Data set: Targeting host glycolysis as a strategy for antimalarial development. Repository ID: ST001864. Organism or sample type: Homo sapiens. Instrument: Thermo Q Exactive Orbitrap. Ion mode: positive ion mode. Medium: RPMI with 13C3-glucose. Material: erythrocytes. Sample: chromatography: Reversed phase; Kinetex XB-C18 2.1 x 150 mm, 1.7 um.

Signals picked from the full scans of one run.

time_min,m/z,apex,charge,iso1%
2.29,129.054,7.3e4,-,-
2.29,144.081,6.6e4,-,-
2.31,236.939,1.5e5,-,-
2.31,149.961,7.2e4,-,-
2.31,245.078,7.1e4,-,-
2.31,205.097,6.9e4,-,-
2.31,241.216,6.2e4,-,-
2.31,185.984,5.8e4,-,-
2.31,158.118,5.4e4,-,-
2.32,273.963,7.6e4,-,-
2.32,175.108,6.9e4,-,-
2.32,131.123,6.5e4,-,-
2.33,108.081,7.9e4,-,-
2.33,121.967,7.3e4,-,-
2.33,112.956,5.9e4,-,-
2.34,125.964,8.6e4,-,-
2.34,82.538,8.1e4,-,-
2.34,135.970,7.1e4,-,-
2.34,187.960,6.0e4,-,-
2.34,172.097,6.0e4,-,-
2.35,103.051,5.9e4,-,-
2.35,191.082,5.3e4,-,-
2.36,111.985,9.2e4,-,-
2.36,79.520,8.6e4,-,-
2.36,243.922,6.4e4,-,-
2.36,154.061,6.1e4,-,-
2.36,75.058,5.6e4,-,-
2.36,137.987,4.7e4,-,-
2.37,202.988,1.6e5,-,-
2.37,128.971,1.0e5,-,-
2.37,317.115,7.9e4,-,-
2.37,195.138,5.8e4,-,-
2.38,303.058,1.0e5,-,-
2.38,102.128,7.9e4,-,-
2.38,181.988,7.5e4,-,-
2.39,133.975,1.6e5,-,-
2.39,217.003,8.0e4,-,-
2.39,183.175,7.1e4,-,-
2.39,137.071,6.9e4,-,-
2.39,142.098,5.8e4,-,-
2.39,232.980,5.4e4,-,-
2.40,163.965,2.1e5,-,-
2.40,118.968,1.5e5,-,-
2.40,88.005,7.9e4,-,-
2.40,335.043,7.0e4,-,-
2.40,255.232,6.0e4,-,-
2.40,115.059,5.9e4,-,-
2.41,326.057,2.1e5,-,-
2.41,258.887,1.7e5,-,-
2.41,311.544,1.3e5,-,-
2.41,184.961,1.0e5,-,-
2.41,484.117,9.8e4,-,-
2.41,146.982,8.7e4,-,-
2.41,173.081,7.3e4,-,-
2.41,149.045,7.2e4,-,-
2.42,120.056,6.2e4,-,-
2.42,139.018,6.1e4,-,-
2.44,163.050,5.9e4,-,-
2.45,110.021,2.0e5,-,-
2.45,195.993,8.6e4,-,-
2.45,165.983,8.3e4,-,-
2.46,156.991,1.7e5,-,-
2.46,150.014,7.8e4,-,-
2.46,161.060,6.7e4,-,-
2.46,121.967,6.4e4,-,-
2.47,117.960,2.1e5,-,-
2.48,145.955,1.9e5,-,-
2.48,181.951,1.5e5,-,-
2.48,179.972,1.1e5,-,-
2.48,159.065,8.9e4,-,-
2.48,158.972,8.8e4,-,-
2.48,223.988,8.1e4,-,-
2.48,116.090,6.0e4,-,-
2.48,100.113,5.6e4,-,-
2.50,129.054,8.7e4,-,-
2.50,187.960,7.3e4,-,-
2.50,232.980,6.9e4,-,-
2.51,89.941,1.4e5,-,-
2.51,72.938,8.0e4,-,-
2.51,142.991,7.7e4,-,-
2.51,108.959,6.5e4,-,-
2.51,191.082,6.1e4,-,-
2.51,175.112,6.0e4,-,-
2.52,118.943,1.5e5,-,-
2.52,136.953,1.0e5,-,-
2.52,114.957,9.6e4,-,-
2.52,112.956,7.2e4,-,-
2.52,88.005,6.8e4,-,-
2.52,86.033,6.8e4,-,-
2.53,131.123,7.5e4,-,-
2.53,118.006,6.3e4,-,-
2.54,148.097,6.1e4,-,-
2.55,149.961,6.7e4,-,-
2.55,129.952,6.2e4,-,-
2.55,129.954,5.8e4,-,-
2.55,170.081,5.1e4,-,-
2.57,129.053,7.8e4,-,-
2.57,143.118,6.1e4,-,-
2.58,201.008,1.8e5,-,-
2.58,100.080,6.7e4,-,-
2.58,205.097,6.2e4,-,-
2.58,117.070,5.6e4,-,-
2.58,114.965,5.5e4,-,-
2.59,135.970,7.0e4,-,-
2.59,245.079,6.7e4,-,-
2.59,255.232,6.5e4,-,-
2.59,110.105,5.3e4,-,-
2.60,91.028,1.4e5,-,-
2.60,146.118,7.3e4,-,-
2.61,175.112,5.5e4,-,-
2.64,131.123,6.1e4,-,-
2.65,227.983,1.1e5,-,-
2.65,154.061,5.3e4,-,-
2.66,168.066,7.7e4,-,-
2.66,126.066,6.6e4,-,-
2.66,156.066,6.0e4,-,-
2.66,201.123,5.7e4,-,-
2.66,133.105,5.6e4,-,-
2.66,75.058,5.3e4,-,-
2.68,115.059,6.1e4,-,-
2.68,162.998,5.4e4,-,-
2.68,142.098,5.0e4,-,-
2.69,102.536,1.0e5,-,-
2.69,158.118,5.6e4,-,-
2.70,100.015,1.6e5,-,-
2.70,79.520,8.0e4,-,-
2.71,158.986,8.6e4,-,-
2.72,79.055,6.8e4,-,-
2.73,205.927,6.7e4,-,-
2.73,111.522,6.1e4,-,-
2.73,145.035,6.0e4,-,-
2.73,327.008,5.9e4,-,-
2.74,203.912,7.4e4,-,-
2.74,191.082,5.9e4,-,-
2.74,71.086,4.8e4,-,-
2.75,185.901,7.1e4,-,-
2.75,392.287,5.7e4,-,-
2.75,209.190,5.5e4,-,-
2.75,163.050,5.0e4,-,-
2.76,99.532,2.7e5,-,-
2.77,193.930,2.8e5,-,-
2.77,275.935,1.1e5,-,-
2.77,234.956,1.0e5,-,-
2.77,233.922,9.6e4,-,-
2.77,290.899,9.0e4,-,-
2.77,105.037,8.8e4,-,-
2.77,217.003,6.5e4,-,-
2.77,157.061,5.5e4,-,-
2.77,204.087,5.2e4,-,-
2.79,236.957,2.3e5,-,-
2.80,228.943,6.7e4,-,-
2.80,245.078,6.7e4,-,-
2.80,157.086,6.1e4,-,-
2.80,86.033,5.3e4,-,-
2.81,131.123,6.4e4,-,-
2.81,100.080,5.9e4,-,-
2.82,211.941,1.5e5,-,-
2.82,252.944,8.4e4,-,-
2.83,187.917,1.3e5,-,-
2.83,238.952,9.0e4,-,-
2.83,252.918,8.5e4,-,-
2.83,197.926,5.9e4,-,-
2.85,100.113,5.2e4,-,-
2.86,352.117,1.1e5,-,-
2.86,293.907,6.5e4,-,-
2.86,122.097,5.0e4,-,-
2.86,159.084,4.5e4,-,-
2.87,97.077,5.9e4,-,-
2.90,118.066,5.1e4,-,-
2.92,101.035,5.2e4,-,-
2.94,228.232,4.9e4,-,-
